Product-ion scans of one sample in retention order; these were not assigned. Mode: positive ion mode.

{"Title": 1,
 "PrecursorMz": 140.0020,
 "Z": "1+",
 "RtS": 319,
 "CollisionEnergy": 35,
 "mz": [69.0337,95.7715,115.3824,121.5834],
 "I": [100,46,48,47]}

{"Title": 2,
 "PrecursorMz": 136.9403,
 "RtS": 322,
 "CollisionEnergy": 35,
 "mz": [81.0701,110.0351,119.0357],
 "I": [72,46,100]}

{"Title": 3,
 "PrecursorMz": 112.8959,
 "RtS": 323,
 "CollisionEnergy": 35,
 "mz": [50.0832,51.5864,58.8233,60.5886,65.2762,71.6330,77.5511,80.9922,93.2650,93.2683,100.6876,100.7900,112.8961],
 "I": [25,28,25,29,25,22,24,24,24,23,25,24,100]}

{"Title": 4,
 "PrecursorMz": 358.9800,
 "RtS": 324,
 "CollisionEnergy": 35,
 "mz": [59.9906,62.9284,88.0218,112.8963,114.8933,116.0533,149.9751,149.9922,150.0004,168.0768,229.9731,278.9207,295.8887,358.9813],
 "I": [14,12,57,24,22,100,15,13,21,14,22,12,13,56]}

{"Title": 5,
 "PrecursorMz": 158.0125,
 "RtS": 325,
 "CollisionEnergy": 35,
 "mz": [57.0701,58.0654,66.0428,67.9242,72.0332,79.0376,102.0919,106.8791,128.0789],
 "I": [39,100,45,35,45,40,43,42,38]}

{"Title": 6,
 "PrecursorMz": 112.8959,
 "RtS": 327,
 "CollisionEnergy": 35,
 "mz": [57.0219,75.9915,86.0508,112.8960],
 "I": [26,21,19,100]}

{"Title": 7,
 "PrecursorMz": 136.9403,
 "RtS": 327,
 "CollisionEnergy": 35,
 "mz": [56.0407,81.0703,84.8926,91.0545,110.0352,119.0357,135.0727],
 "I": [43,53,40,66,88,100,44]}

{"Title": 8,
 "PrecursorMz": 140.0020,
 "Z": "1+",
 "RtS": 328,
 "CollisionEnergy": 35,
 "mz": [51.1734,58.3198,65.1104,71.3328,81.4184,83.3089,87.3415,94.1617,98.9847,114.5309],
 "I": [12,10,10,11,10,12,11,12,100,11]}

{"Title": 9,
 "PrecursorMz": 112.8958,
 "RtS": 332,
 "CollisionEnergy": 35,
 "mz": [62.9905,70.0653,73.8824,74.9413,84.0664,85.1015,112.8960],
 "I": [34,34,35,37,33,37,100]}

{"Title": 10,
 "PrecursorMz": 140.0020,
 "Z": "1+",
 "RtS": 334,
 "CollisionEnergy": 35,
 "mz": [69.0339,98.9846,118.0852,138.1067],
 "I": [14,100,9,8]}

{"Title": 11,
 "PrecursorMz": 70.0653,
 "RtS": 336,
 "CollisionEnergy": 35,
 "mz": [60.5445,62.8043,70.0655],
 "I": [13,14,100]}

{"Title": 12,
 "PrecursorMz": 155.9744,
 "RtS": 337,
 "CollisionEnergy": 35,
 "mz": [53.9142,59.0607,72.9374,99.9318,114.0916,115.0953,131.1525],
 "I": [28,37,40,33,100,31,30]}

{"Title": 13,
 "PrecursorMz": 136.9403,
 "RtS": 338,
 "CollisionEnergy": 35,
 "mz": [81.0700,88.9793,91.0545,109.8810],
 "I": [100,67,99,72]}

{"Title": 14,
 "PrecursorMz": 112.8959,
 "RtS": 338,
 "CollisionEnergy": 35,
 "mz": [54.5488,58.4702,72.2835,84.3599,97.7664,112.8960],
 "I": [33,32,31,31,35,100]}

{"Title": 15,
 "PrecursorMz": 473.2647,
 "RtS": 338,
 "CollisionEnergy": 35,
 "mz": [54.0780,59.0608,66.0012,112.8960,114.8936,230.9232,254.9844,322.9700,324.9682,378.4312],
 "I": [10,100,11,52,22,24,11,83,24,14]}

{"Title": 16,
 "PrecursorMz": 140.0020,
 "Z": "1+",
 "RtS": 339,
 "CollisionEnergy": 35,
 "mz": [52.4148,61.4836,82.6981,98.9844,117.8886,128.2704],
 "I": [23,23,20,100,22,28]}

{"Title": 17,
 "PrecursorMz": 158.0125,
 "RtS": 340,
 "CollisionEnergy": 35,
 "mz": [52.0469,70.0654,70.8932,87.8638,98.0967,116.0712],
 "I": [26,100,32,27,42,28]}

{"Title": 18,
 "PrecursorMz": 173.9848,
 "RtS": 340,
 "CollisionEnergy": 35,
 "mz": [73.0713,74.0603,100.0760,141.1592],
 "I": [26,41,100,33]}

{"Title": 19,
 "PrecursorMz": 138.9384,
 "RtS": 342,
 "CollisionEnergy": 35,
 "mz": [51.4171,58.0501,58.8027,66.6827,69.0338,72.3261,74.4321,75.2223],
 "I": [35,36,36,37,100,41,41,42]}

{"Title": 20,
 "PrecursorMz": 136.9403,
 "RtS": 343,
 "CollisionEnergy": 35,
 "mz": [53.9400,63.9804,72.0007,81.0703],
 "I": [39,44,47,100]}

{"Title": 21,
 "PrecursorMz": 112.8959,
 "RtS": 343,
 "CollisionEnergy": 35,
 "mz": [70.0122,71.0488,75.0165,112.8961],
 "I": [28,27,28,100]}

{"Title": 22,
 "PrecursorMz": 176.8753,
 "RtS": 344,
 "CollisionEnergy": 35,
 "mz": [74.0603,87.0591,118.0866,149.9933,150.0028,176.8758],
 "I": [84,22,39,37,24,100]}

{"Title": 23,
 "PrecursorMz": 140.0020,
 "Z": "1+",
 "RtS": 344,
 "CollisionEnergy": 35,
 "mz": [64.9744,69.0338,136.1112],
 "I": [65,100,73]}

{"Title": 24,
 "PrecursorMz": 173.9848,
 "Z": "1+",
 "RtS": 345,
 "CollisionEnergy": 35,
 "mz": [58.0110,65.0386,100.0759,144.9714],
 "I": [41,39,100,45]}

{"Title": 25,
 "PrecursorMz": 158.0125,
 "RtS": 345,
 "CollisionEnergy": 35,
 "mz": [58.0654,70.0653,103.0907,136.1679],
 "I": [100,92,74,92]}

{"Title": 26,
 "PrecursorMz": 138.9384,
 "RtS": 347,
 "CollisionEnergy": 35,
 "mz": [59.8947,69.0337,71.9035,94.9300,121.0401],
 "I": [25,100,24,24,62]}

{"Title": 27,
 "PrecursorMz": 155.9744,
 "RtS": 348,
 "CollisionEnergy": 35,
 "mz": [56.4786,59.0606,62.7643,64.1189,68.2750,75.3530,76.3144,77.6131,82.1539,90.3602,103.3868,105.4030,113.0408,114.0918],
 "I": [21,36,23,24,23,27,22,21,22,22,21,23,25,100]}

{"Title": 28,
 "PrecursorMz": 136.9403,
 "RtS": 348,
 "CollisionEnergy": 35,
 "mz": [54.0465,81.0700],
 "I": [65,100]}

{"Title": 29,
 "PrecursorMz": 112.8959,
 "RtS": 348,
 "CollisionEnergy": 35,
 "mz": [102.0795,112.8961],
 "I": [34,100]}

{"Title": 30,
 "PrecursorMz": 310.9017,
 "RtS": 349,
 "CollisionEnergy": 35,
 "mz": [74.0616,101.0600,112.8960,128.9932,136.9406,235.2473,249.1617],
 "I": [19,24,21,19,100,22,18]}

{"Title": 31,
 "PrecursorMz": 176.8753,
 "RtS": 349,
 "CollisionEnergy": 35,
 "mz": [65.0124,65.3655,67.8453,80.4507,103.3525,173.5364,176.8761],
 "I": [18,16,20,18,18,72,100]}

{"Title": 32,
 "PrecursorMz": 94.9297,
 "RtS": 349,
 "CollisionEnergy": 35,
 "mz": [53.9978,54.0341,66.0580,94.9298],
 "I": [100,75,63,88]}

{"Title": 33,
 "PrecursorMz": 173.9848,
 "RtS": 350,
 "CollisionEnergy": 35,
 "mz": [52.5462,62.5375,66.0367,70.2184,76.8196,79.4160,92.3764,100.0759,123.2351,134.9102,169.4077],
 "I": [42,35,35,36,33,42,35,100,42,38,38]}

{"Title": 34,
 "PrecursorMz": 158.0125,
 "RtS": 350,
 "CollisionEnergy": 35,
 "mz": [59.0321,63.0646,88.8665,115.0633],
 "I": [93,91,95,100]}

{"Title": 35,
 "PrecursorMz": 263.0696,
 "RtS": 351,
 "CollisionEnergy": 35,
 "mz": [112.8962,114.8934,142.0327,215.1898],
 "I": [100,36,11,9]}

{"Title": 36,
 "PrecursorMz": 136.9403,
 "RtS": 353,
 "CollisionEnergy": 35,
 "mz": [81.0701,92.0242,119.0358,126.8818,131.0818],
 "I": [100,48,55,47,46]}

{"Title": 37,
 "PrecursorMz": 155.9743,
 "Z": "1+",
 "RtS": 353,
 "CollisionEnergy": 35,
 "mz": [55.8793,59.0607,59.8731,61.3132,63.2892,67.6550,86.9460,95.6801,97.5495,107.4714,114.0916,118.3427],
 "I": [29,51,29,32,32,35,35,30,32,35,100,34]}

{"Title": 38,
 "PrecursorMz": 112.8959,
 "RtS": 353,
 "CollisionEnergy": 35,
 "mz": [53.0803,97.1082,112.8959],
 "I": [34,41,100]}

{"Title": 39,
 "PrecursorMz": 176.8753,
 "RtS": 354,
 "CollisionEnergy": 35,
 "mz": [59.3781,78.1837,88.3141,91.1485,91.2271,91.3595,93.7795,103.2190,103.3731,118.0868,136.6338,139.8486,140.2524,176.8759],
 "I": [26,29,25,25,21,24,29,28,26,37,28,24,27,100]}

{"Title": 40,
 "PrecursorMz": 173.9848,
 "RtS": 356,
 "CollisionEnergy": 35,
 "mz": [50.0097,100.0758,132.8256,143.8540],
 "I": [60,100,65,55]}

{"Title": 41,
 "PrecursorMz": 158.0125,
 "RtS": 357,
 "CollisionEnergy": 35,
 "mz": [58.0655,113.0081,130.8762],
 "I": [100,53,62]}

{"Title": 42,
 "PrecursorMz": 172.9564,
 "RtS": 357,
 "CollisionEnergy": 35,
 "mz": [52.7160,54.6494,54.6640,56.4908,58.2302,58.2321,59.1221,68.6011,78.3308,83.6109,90.9036,108.3699,119.6350,151.3319],
 "I": [31,27,29,28,31,25,32,25,30,26,100,29,29,30]}

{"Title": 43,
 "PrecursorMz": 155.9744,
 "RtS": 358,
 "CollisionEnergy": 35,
 "mz": [61.2043,61.6851,74.1078,80.2337,88.7653,114.0918,126.4624],
 "I": [22,24,24,27,28,100,27]}

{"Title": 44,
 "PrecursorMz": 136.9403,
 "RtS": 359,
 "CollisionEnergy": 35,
 "mz": [81.0703,119.0356],
 "I": [53,100]}

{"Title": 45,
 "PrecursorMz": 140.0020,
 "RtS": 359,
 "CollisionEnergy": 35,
 "mz": [50.5918,60.2232,68.1311,69.0339,73.2978,74.4006,76.8654,81.0449,98.9757,115.1729,119.5849],
 "I": [50,45,58,68,47,50,43,100,72,48,55]}

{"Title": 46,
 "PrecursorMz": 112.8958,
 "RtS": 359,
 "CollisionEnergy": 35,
 "mz": [65.9739,68.9373,82.0298,112.8962],
 "I": [64,71,63,100]}

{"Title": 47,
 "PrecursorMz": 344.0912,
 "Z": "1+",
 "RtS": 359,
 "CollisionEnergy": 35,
 "mz": [53.9936,70.0655,132.1185,149.0626,173.9473,269.0591,310.8911,326.0812,344.0924],
 "I": [11,27,12,12,12,15,14,21,100]}

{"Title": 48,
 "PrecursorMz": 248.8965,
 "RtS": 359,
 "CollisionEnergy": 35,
 "mz": [52.5119,55.8548,62.2357,72.4415,90.0498,94.9302,101.4448,119.2004,120.3484,150.4421,154.5096,190.5580,206.8867],
 "I": [22,21,21,22,26,100,19,24,20,23,21,23,31]}

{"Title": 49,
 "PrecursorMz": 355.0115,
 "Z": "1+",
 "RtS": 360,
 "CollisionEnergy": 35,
 "mz": [132.0660,142.0743,143.0818,151.8775,160.0609,200.9595,201.0878,230.8415,247.0928,264.7747,265.0171,294.9918,308.2117,355.0127],
 "I": [21,15,19,12,38,12,18,13,26,13,13,22,13,100]}

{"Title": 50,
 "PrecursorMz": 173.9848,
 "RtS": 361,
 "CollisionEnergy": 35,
 "mz": [89.0193,100.0760,132.8495],
 "I": [56,100,45]}

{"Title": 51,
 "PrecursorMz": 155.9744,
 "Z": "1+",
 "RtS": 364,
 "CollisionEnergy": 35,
 "mz": [53.9650,72.8960,76.0833,96.9201,110.0715,114.0918,116.0575,127.9873,141.0634],
 "I": [33,28,27,28,87,100,32,30,29]}

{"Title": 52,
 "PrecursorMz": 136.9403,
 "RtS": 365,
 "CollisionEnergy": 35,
 "mz": [80.9548,81.0702,94.0401,119.0356],
 "I": [32,31,32,100]}

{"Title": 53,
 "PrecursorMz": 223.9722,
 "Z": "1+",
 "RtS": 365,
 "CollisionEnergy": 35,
 "mz": [53.9498,97.8902,112.0511,191.1001,223.9724],
 "I": [77,86,94,74,100]}

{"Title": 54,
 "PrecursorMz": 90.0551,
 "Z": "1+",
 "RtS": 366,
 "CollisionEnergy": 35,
 "mz": [50.1617,53.7888,58.1360],
 "I": [100,84,93]}

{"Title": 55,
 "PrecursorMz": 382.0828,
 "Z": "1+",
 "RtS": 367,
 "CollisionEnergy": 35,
 "mz": [55.9940,70.0656,84.0818,98.0857,110.0717,158.0614,212.8432,248.7633,327.1775,382.0842],
 "I": [3,5,3,3,4,3,6,4,3,100]}

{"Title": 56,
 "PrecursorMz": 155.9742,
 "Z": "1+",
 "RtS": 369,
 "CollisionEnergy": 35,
 "mz": [58.9778,101.9332,110.0715,114.0917],
 "I": [29,25,89,100]}

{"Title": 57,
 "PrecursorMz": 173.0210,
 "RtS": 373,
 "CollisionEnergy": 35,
 "mz": [70.0655,98.9847],
 "I": [38,100]}

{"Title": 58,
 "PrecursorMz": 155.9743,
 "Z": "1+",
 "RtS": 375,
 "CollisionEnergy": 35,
 "mz": [93.8931,97.1093,99.9502,106.9768,110.0716,114.0917,115.0952,116.8430,149.8709],
 "I": [32,32,35,36,73,100,52,39,41]}

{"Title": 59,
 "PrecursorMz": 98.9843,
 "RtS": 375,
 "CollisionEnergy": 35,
 "mz": [52.3489,53.8288,54.7235,65.1878,68.6983,72.3824,72.9479,73.4909,75.3706,90.3901,93.8093,98.9845],
 "I": [29,29,31,29,29,32,34,33,27,26,30,100]}

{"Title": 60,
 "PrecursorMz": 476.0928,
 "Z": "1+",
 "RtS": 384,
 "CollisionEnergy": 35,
 "mz": [62.0605,198.0533,216.0640],
 "I": [31,45,100]}

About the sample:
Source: Vibrio cholerae
MS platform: Thermo Fusion Orbitrap
Study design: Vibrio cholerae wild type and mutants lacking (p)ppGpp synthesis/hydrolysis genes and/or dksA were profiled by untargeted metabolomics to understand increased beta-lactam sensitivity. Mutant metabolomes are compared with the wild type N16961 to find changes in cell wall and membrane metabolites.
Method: hilic pos
Strain: N16961 background
Material: bacterial cells
Run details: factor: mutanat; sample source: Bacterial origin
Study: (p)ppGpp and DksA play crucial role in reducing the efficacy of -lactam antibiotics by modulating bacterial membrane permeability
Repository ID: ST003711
